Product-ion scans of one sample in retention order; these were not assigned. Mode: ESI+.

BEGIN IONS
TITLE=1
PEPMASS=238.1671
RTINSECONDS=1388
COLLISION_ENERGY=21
238.167 100
202.078 28
132.089 22
131.085 22
182.081 8
183.823 7
66.917 7
203.084 6
END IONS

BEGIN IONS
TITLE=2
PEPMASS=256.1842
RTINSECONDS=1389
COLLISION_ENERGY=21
256.184 100
194.009 11
202.078 6
203.084 2
92.111 1
227.104 1
END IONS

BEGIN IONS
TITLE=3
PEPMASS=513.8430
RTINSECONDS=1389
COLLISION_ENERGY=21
202.077 100
104.076 23
203.084 22
149.841 21
191.119 21
362.096 20
105.909 20
104.052 20
END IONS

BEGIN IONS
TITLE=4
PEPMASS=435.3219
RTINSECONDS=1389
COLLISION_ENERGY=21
202.078 100
203.085 21
301.010 18
193.231 17
119.978 16
95.124 16
END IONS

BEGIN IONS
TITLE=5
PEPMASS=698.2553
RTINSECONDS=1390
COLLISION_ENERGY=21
698.256 100
369.122 44
295.103 33
225.043 26
221.084 25
386.959 20
167.037 18
113.919 17
243.013 17
340.411 17
END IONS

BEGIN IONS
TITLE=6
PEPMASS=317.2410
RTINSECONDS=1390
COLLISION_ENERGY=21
102.128 100
275.827 31
51.082 28
END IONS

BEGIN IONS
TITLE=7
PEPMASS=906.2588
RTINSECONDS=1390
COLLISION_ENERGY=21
203.086 100
906.260 88
429.089 33
281.052 19
355.069 17
122.836 14
369.804 14
100.907 13
519.293 13
167.076 13
142.879 13
191.872 12
END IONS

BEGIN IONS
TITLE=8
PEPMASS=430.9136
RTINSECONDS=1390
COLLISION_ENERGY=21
158.964 100
294.878 29
406.128 25
359.025 24
375.064 23
103.141 22
END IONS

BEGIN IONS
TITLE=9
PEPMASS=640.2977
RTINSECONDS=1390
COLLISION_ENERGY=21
83.889 100
175.853 92
238.208 88
531.144 87
273.797 87
124.079 81
67.942 80
304.218 78
237.026 76
END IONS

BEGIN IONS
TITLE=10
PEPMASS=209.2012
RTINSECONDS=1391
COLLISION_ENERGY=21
209.201 100
149.023 3
103.919 2
END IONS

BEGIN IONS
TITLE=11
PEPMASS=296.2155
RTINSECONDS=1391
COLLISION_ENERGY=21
296.215 100
207.186 41
203.085 38
125.107 22
90.977 12
96.864 4
160.967 4
END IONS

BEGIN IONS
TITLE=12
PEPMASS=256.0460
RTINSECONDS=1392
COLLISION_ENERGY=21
256.046 100
194.009 54
89.009 5
147.824 5
END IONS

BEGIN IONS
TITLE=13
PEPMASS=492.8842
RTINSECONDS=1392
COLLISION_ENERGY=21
203.086 100
102.128 96
158.964 21
492.877 17
67.927 11
335.318 11
94.936 11
135.131 11
END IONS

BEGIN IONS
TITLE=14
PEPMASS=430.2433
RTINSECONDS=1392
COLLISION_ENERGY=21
158.964 100
360.029 55
430.246 53
98.984 53
360.739 46
139.840 42
54.964 39
END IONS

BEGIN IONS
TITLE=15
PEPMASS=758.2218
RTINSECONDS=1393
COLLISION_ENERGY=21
758.221 100
299.062 30
359.029 16
281.051 13
415.035 13
203.085 13
429.088 13
355.069 12
503.107 11
239.095 8
225.043 8
149.045 7
184.073 6
221.084 5
167.056 5
341.017 5
641.425 3
303.354 3
END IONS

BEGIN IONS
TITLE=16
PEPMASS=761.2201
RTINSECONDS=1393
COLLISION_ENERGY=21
761.220 100
184.073 73
299.062 16
108.147 12
300.063 11
417.034 9
357.292 8
308.115 8
234.974 8
END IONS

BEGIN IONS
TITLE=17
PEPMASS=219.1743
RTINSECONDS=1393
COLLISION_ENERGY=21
219.174 100
57.551 8
55.168 6
144.037 6
180.250 6
96.843 5
130.418 5
53.694 5
63.194 5
55.451 5
61.218 5
99.820 5
END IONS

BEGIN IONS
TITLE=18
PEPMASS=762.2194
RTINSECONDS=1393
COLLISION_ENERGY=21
203.085 100
762.219 56
184.073 23
459.486 17
399.190 16
82.005 14
174.996 14
81.907 14
END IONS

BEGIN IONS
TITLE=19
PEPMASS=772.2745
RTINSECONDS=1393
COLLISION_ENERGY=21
772.275 100
151.032 60
475.734 59
118.138 57
141.945 56
180.818 56
188.066 52
END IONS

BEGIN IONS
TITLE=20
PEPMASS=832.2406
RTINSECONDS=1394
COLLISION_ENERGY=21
832.238 100
355.070 46
299.061 13
149.045 9
167.056 9
429.090 8
239.094 8
221.084 7
359.028 6
464.279 6
276.982 5
521.072 5
281.051 5
225.042 4
178.880 4
END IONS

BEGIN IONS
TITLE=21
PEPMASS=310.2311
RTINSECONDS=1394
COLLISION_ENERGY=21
310.231 100
207.185 46
301.155 18
153.941 16
178.792 15
58.983 15
78.068 15
61.991 14
55.947 14
65.008 14
268.301 14
END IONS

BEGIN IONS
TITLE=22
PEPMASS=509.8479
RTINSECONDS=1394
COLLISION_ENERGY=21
203.085 100
230.055 21
59.914 20
89.878 19
70.935 18
256.942 16
END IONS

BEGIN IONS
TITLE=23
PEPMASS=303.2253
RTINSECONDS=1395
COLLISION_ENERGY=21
203.085 100
102.128 77
144.837 20
168.053 18
243.998 16
END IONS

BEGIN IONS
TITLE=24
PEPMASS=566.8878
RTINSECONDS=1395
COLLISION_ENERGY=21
203.085 100
291.163 22
537.139 17
84.118 16
END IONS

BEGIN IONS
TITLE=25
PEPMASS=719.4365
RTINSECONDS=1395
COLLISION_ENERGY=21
148.152 100
330.928 98
411.142 94
228.932 85
186.917 84
87.107 81
165.932 76
END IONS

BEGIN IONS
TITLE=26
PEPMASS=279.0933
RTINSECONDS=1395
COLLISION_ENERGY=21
149.023 100
279.093 85
167.034 33
57.070 17
251.070 13
60.023 13
207.903 13
235.182 11
END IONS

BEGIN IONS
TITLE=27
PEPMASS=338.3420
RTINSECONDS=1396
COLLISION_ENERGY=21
338.341 100
108.017 9
256.263 9
57.002 8
END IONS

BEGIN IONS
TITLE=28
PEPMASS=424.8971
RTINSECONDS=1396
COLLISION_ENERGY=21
158.964 100
424.896 30
101.023 27
258.160 27
58.939 27
293.754 25
203.145 23
END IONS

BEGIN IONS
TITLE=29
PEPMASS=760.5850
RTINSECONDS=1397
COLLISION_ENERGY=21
760.584 100
184.074 25
299.062 17
301.059 16
505.104 12
355.069 11
417.035 10
281.051 10
357.067 9
149.045 9
221.085 9
341.019 8
359.028 7
361.026 6
239.094 6
364.704 5
281.121 5
221.172 5
END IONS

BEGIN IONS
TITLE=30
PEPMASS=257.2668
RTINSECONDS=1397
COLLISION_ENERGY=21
257.267 100
203.085 38
END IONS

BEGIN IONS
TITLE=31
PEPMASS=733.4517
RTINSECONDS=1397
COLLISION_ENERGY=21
310.022 100
406.258 91
255.144 91
592.821 90
197.777 88
318.090 88
129.842 82
85.007 82
END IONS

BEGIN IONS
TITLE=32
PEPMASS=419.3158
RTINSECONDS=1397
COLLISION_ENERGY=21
376.069 100
200.186 96
62.952 88
124.088 87
149.860 87
89.029 87
302.035 85
95.066 83
END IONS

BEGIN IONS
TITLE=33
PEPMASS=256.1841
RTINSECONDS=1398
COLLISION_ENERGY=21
256.184 100
194.009 14
203.085 6
206.029 1
186.203 1
125.108 1
225.893 1
END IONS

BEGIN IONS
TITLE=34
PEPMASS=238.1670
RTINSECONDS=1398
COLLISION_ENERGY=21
238.167 100
203.086 37
132.089 28
131.086 18
140.173 9
220.900 8
148.968 7
195.833 7
176.175 7
137.891 7
171.073 7
END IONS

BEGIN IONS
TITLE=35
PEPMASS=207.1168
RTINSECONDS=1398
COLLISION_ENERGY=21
203.086 100
125.107 36
207.117 32
56.909 19
140.165 19
48.005 18
59.023 17
129.087 16
END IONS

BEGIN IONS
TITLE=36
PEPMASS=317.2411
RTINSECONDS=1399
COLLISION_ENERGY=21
102.128 100
129.856 21
51.970 21
267.235 19
END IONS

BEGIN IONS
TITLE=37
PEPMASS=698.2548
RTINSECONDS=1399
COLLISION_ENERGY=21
698.258 100
369.122 35
295.103 34
149.044 23
221.084 22
239.094 20
410.254 18
365.740 16
122.983 16
113.943 14
115.916 14
185.128 14
END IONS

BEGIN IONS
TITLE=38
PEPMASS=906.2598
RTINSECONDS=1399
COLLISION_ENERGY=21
906.261 100
355.071 52
429.088 26
205.189 19
626.664 17
133.120 16
251.921 16
END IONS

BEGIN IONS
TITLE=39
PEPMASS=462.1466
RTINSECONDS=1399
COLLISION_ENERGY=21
123.192 100
70.765 100
354.996 95
69.241 95
100.836 91
61.627 90
206.252 89
100.962 88
238.510 86
68.557 86
74.452 85
END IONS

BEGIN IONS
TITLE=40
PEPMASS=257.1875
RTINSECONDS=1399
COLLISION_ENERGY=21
257.188 100
57.023 11
181.911 11
68.973 9
END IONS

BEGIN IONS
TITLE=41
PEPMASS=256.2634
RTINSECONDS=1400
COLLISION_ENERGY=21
256.263 100
194.009 12
203.086 6
118.092 1
END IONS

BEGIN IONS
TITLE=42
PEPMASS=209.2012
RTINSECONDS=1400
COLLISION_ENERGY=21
209.201 100
149.024 2
127.839 2
51.991 1
END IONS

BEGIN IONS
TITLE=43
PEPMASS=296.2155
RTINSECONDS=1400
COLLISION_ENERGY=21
296.215 100
207.186 46
203.086 24
125.107 22
90.977 19
252.079 5
179.984 5
114.951 5
157.907 5
END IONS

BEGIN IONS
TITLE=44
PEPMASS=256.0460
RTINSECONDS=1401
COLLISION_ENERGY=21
256.046 100
194.009 59
202.078 22
203.085 10
206.895 6
189.892 5
58.903 5
115.941 5
END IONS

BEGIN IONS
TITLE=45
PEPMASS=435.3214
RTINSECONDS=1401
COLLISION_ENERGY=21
202.078 100
194.007 16
52.911 16
282.961 15
85.936 14
259.990 14
END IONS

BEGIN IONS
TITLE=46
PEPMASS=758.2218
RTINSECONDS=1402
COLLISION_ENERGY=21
758.221 100
299.062 36
415.036 18
359.029 18
202.078 15
281.051 13
503.108 12
355.070 11
429.088 10
149.045 9
239.094 8
225.043 8
221.084 5
341.018 3
272.052 3
624.786 3
687.350 3
85.082 3
END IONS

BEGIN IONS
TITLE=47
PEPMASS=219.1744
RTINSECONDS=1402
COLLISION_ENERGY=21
219.174 100
202.078 37
195.150 6
52.066 6
76.050 6
END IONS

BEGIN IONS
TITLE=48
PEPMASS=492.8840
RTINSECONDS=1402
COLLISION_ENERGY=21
102.128 100
202.078 61
492.884 23
64.977 15
147.043 14
55.912 13
490.568 13
376.129 13
387.232 13
208.199 12
337.683 12
END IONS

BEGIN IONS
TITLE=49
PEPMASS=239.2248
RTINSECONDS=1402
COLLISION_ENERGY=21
202.078 100
102.128 82
53.973 21
195.151 20
78.938 19
END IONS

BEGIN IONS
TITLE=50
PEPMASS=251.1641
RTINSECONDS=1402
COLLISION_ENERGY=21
202.078 100
251.164 85
223.076 31
222.959 20
225.879 18
98.984 15
155.040 15
135.894 14
98.061 13
END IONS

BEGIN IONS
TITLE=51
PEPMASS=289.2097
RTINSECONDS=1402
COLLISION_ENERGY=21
202.078 100
88.112 24
233.197 18
154.069 17
END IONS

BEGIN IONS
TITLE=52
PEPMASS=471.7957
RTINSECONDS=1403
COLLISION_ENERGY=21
113.560 100
94.746 96
236.692 94
109.000 91
109.583 91
186.659 89
52.318 89
231.670 88
188.438 86
101.751 86
END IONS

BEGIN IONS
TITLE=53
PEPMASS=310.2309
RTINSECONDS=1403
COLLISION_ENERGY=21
310.230 100
207.186 55
125.107 28
253.785 18
60.026 14
53.918 14
194.888 14
END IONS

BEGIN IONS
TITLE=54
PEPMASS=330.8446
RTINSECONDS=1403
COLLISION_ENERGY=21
201.071 100
77.890 84
152.025 73
END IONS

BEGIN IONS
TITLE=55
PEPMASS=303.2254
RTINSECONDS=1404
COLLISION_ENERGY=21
102.128 100
54.512 31
81.520 29
244.698 27
57.289 25
60.308 25
107.468 25
77.838 23
159.785 23
235.594 23
63.757 23
98.623 22
60.609 22
84.796 21
83.958 21
END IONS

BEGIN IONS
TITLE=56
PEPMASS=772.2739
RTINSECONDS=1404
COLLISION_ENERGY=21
203.085 100
772.268 17
221.085 13
551.610 12
681.285 12
184.074 12
END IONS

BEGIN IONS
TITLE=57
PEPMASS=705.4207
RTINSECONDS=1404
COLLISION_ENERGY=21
123.276 100
589.961 89
381.303 88
485.093 88
368.484 87
96.269 85
225.450 80
118.754 76
128.527 73
148.477 70
END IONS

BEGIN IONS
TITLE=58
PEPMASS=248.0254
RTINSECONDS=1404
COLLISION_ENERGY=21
248.025 100
174.973 17
73.051 14
73.985 12
189.062 11
56.965 11
168.127 10
END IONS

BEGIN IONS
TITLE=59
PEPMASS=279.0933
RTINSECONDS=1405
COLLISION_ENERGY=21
149.023 100
279.094 57
167.034 28
223.076 11
164.094 10
120.070 9
197.100 9
118.118 9
140.114 8
77.006 8
60.078 7
END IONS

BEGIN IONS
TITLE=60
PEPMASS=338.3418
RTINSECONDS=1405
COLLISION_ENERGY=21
338.342 100
182.201 14
311.028 13
116.961 12
END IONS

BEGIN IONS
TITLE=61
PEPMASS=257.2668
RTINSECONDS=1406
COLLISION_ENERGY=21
257.267 100
194.090 7
54.066 7
197.154 6
84.936 6
END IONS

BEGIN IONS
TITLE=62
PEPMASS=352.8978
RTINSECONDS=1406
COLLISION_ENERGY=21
203.085 100
310.640 22
80.948 22
79.810 19
181.924 18
102.448 18
57.505 18
109.329 17
51.429 16
205.544 16
223.347 14
END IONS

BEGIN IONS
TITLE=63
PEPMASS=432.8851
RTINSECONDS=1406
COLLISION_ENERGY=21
53.962 100
73.050 99
356.394 90
340.000 90
217.891 89
383.697 86
79.984 85
278.015 80
197.102 79
166.937 75
END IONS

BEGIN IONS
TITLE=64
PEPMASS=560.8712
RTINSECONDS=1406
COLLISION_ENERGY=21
158.964 100
221.797 95
124.993 84
320.050 82
81.035 77
461.128 76
67.895 72
END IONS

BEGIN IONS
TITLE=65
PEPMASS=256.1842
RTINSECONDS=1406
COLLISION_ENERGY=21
256.184 100
194.009 10
124.887 1
99.138 1
197.104 1
END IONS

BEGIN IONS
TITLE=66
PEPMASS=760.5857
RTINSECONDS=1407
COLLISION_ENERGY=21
184.073 100
760.586 71
203.086 48
299.062 38
281.052 31
355.070 20
505.108 16
503.107 14
149.045 13
417.036 13
357.068 13
301.059 12
218.749 11
167.056 11
300.061 11
415.038 11
361.243 11
736.319 10
END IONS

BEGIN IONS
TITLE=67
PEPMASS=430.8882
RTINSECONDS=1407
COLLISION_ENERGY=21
158.964 100
430.886 33
188.905 33
374.446 33
201.233 31
END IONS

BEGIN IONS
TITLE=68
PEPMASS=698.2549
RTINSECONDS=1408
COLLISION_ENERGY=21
698.255 100
295.103 53
221.084 50
239.095 39
369.123 37
299.062 33
205.149 29
662.677 26
320.804 23
225.991 23
204.884 22
470.526 21
END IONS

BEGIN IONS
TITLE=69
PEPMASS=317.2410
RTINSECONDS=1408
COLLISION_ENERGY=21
203.085 100
102.128 91
149.190 20
299.161 18
266.802 18
265.791 17
END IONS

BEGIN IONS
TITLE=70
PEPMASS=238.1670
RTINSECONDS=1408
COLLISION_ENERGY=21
238.167 100
203.085 50
131.086 35
132.089 22
193.194 8
182.111 7
195.225 7
END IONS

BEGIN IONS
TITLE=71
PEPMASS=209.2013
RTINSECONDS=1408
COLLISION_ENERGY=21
209.201 100
203.085 10
149.024 2
84.098 2
139.033 2
118.840 2
142.143 1
121.132 1
88.875 1
END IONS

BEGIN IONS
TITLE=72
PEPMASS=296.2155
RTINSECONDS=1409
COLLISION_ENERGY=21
296.216 100
207.186 39
203.086 27
125.107 17
90.976 9
52.895 5
51.943 5
54.927 5
293.115 5
52.977 4
165.940 4
60.003 4
249.836 4
156.963 4
152.842 4
115.942 4
225.173 4
END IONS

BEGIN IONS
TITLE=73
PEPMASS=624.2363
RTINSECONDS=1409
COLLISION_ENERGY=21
624.234 100
295.103 65
293.737 57
141.034 55
212.181 55
602.524 54
369.122 54
419.089 54
80.020 50
189.081 50
311.128 50
102.960 49
155.120 48
264.222 44
END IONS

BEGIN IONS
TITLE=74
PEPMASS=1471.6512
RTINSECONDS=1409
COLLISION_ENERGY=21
851.230 100
785.973 94
580.916 82
565.486 77
213.088 75
END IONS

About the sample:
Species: Homo sapiens; human cytomegalovirus
Acquired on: Thermo Orbitrap Exploris 240
Run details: strain: primary human foreskin fibroblasts (HFF); time: 72 hours post infection; method: positive mode, reversed phase C18; dose: 100 ug/mL; treatment: HCMV infection with phosphonoacetic acid; material: cultured primary fibroblast cells
Dataset: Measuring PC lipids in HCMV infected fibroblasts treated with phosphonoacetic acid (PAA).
